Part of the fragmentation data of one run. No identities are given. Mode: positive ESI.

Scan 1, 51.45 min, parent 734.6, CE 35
554.7 6
570.7 6
572.4 100
621.5 22
622.5 13
716.5 4

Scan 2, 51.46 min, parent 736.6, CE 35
554.7 3
572.4 26
573.5 88
574.5 100
595.4 6
623.5 4
693.4 3
717.9 4

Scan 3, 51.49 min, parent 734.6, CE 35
570.3 4
571.6 17
572.5 100
621.5 24
622.5 14
715.8 3

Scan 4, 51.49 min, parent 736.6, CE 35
554.6 5
556.6 4
572.6 26
573.5 81
574.5 100
595.5 4
623.5 4
663.5 5
689.7 4
693.3 3
717.6 5
718.6 3

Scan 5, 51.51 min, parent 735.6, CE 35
409.4 4
453.4 3
454.9 4
479.4 4
531.4 4
555.7 4
570.7 3
572.5 100
573.5 98
621.6 5
622.4 23
623.6 15
633.5 5
647.6 5
661.1 4
675.7 4
689.7 12
690.6 3
716.8 6
717.6 14
735.8 7

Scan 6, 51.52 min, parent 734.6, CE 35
570.4 8
571.5 14
572.5 100

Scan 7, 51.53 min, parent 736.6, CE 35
554.4 6
571.8 5
572.7 30
573.7 96
574.5 100
595.6 7
623.5 4
689.6 4
717.6 6
718.5 7

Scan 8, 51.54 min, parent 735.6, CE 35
490.2 3
491.6 4
547.7 5
554.5 4
555.6 8
571.6 9
572.5 100
573.5 100
591.8 3
593.0 6
601.5 3
621.5 4
622.5 34
623.5 13
631.4 6
637.5 3
675.6 6
677.5 4
689.5 9
690.6 4
705.6 6
716.6 11
717.5 17
735.7 6

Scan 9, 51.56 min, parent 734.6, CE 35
570.5 8
571.7 18
572.4 100

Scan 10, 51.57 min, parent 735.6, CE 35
535.5 5
554.8 7
572.5 100
573.6 65
594.3 5
600.4 5
622.5 31
623.5 11
674.4 3
675.6 7
689.6 8
703.6 3
716.4 8
717.5 13
718.6 4
735.7 6

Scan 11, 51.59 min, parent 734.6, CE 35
570.4 10
571.7 18
572.4 100

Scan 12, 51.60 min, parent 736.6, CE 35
554.4 6
572.3 18
573.5 68
574.4 100
595.5 8
623.6 6
663.3 3
689.6 6
690.6 3
693.5 5
717.7 7
718.7 8

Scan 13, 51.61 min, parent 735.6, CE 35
335.5 5
449.3 5
479.5 6
521.5 5
545.4 5
547.4 8
554.4 3
555.6 5
560.8 6
571.9 22
572.5 81
573.6 100
577.3 5
594.4 3
601.6 4
621.8 5
622.5 42
623.6 25
631.6 5
647.1 6
648.1 5
671.7 4
675.5 4
689.6 19
690.6 4
716.6 10
717.4 19
735.8 8

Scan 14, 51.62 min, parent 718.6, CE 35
439.4 3
521.3 8
538.5 5
554.8 5
555.8 19
556.6 100
699.5 4
700.9 6

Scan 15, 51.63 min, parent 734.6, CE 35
570.5 8
572.3 100
621.5 3

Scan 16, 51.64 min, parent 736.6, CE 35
554.5 5
556.6 3
572.6 30
573.5 71
574.6 100
595.5 7
623.5 8
624.6 4
661.3 5
663.2 7
717.1 6
717.7 9
718.6 9

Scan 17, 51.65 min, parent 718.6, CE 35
521.4 9
538.6 4
554.5 5
555.7 22
556.5 100
699.5 4
700.6 4

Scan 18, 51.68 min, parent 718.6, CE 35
521.5 3
538.7 5
556.4 100
699.8 3
700.7 5

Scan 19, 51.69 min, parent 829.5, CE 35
333.4 6
519.4 100
520.5 4
551.3 43
691.6 4
731.5 5

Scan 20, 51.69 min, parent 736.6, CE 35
554.5 4
556.6 3
572.4 18
573.5 42
574.5 100
595.5 17
623.6 8
624.7 4
674.9 4
689.6 7
693.4 12
716.4 5
717.4 8
718.5 10

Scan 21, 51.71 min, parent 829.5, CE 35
333.3 7
519.4 100
520.5 4
551.4 43
691.5 3
731.6 6

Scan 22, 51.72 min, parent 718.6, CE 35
439.4 4
461.2 3
521.4 4
538.6 5
555.5 12
556.5 100
699.8 5
700.8 5

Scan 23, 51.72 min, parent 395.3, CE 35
145.2 30
157.1 43
159.1 28
161.1 23
169.2 26
171.2 22
173.3 17
175.1 26
183.2 21
187.2 20
195.2 21
197.1 33
199.1 21
209.1 38
211.1 26
221.2 20
223.3 33
225.2 28
235.2 43
237.3 24
239.2 21
253.3 68
265.3 30
303.3 22
357.4 21
374.2 26
375.3 100
377.3 78

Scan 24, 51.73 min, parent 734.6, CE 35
453.4 5
455.3 17
477.4 4
519.4 38
520.4 10
521.4 3
553.8 6
554.6 5
570.6 6
571.9 26
572.6 75
591.6 4
593.4 5
599.6 8
600.8 6
621.5 100
622.6 63
645.7 3
647.4 5
659.8 3
689.7 6
715.5 11
716.6 13

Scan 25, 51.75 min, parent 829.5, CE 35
333.4 6
519.4 100
520.5 3
551.4 44
731.5 6
771.6 4

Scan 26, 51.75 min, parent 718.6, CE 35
439.4 9
461.5 5
521.4 8
538.5 6
555.8 33
556.5 100
699.5 7
700.7 5

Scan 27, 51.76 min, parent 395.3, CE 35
145.2 34
157.1 48
159.2 23
161.1 27
169.2 31
171.1 21
173.1 24
175.1 33
183.2 33
185.1 21
187.2 21
195.2 23
197.3 22
209.2 38
221.3 22
223.2 29
225.3 27
235.3 40
239.1 25
253.3 62
265.2 32
273.2 21
293.3 20
303.3 32
357.3 25
374.2 23
375.4 100
377.3 76

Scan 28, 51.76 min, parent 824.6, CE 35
264.5 11
370.2 13
456.4 13
479.6 16
497.5 24
519.6 100
522.0 11
545.7 11
547.4 22
551.6 12
568.4 22
569.4 34
617.9 17
623.6 12
634.3 13
664.6 11
671.3 12
680.8 12
682.3 29
683.7 23
701.7 15
766.6 20
778.7 32
780.6 36
781.2 30
787.1 27
805.2 13
806.5 45

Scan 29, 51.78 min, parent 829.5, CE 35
333.3 9
519.4 100
520.5 24
551.4 46
552.5 12
731.5 5
771.7 3

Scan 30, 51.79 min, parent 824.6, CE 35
330.5 18
491.4 18
497.4 23
519.4 100
547.4 35
549.6 17
554.5 15
567.5 22
569.6 75
611.4 15
613.6 17
652.1 27
665.0 17
681.5 41
682.7 21
683.6 53
712.0 22
750.6 25
753.1 15
764.6 37
771.4 17
778.2 26
779.9 17
781.6 32
789.6 21
806.0 21
806.6 43
807.7 27

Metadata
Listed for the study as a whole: Medicago truncatula, blank sample
MS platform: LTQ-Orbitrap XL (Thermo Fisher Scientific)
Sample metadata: cultivar: Jemalong A17; treatment: 18O-labeled; tissue: shoot
Study: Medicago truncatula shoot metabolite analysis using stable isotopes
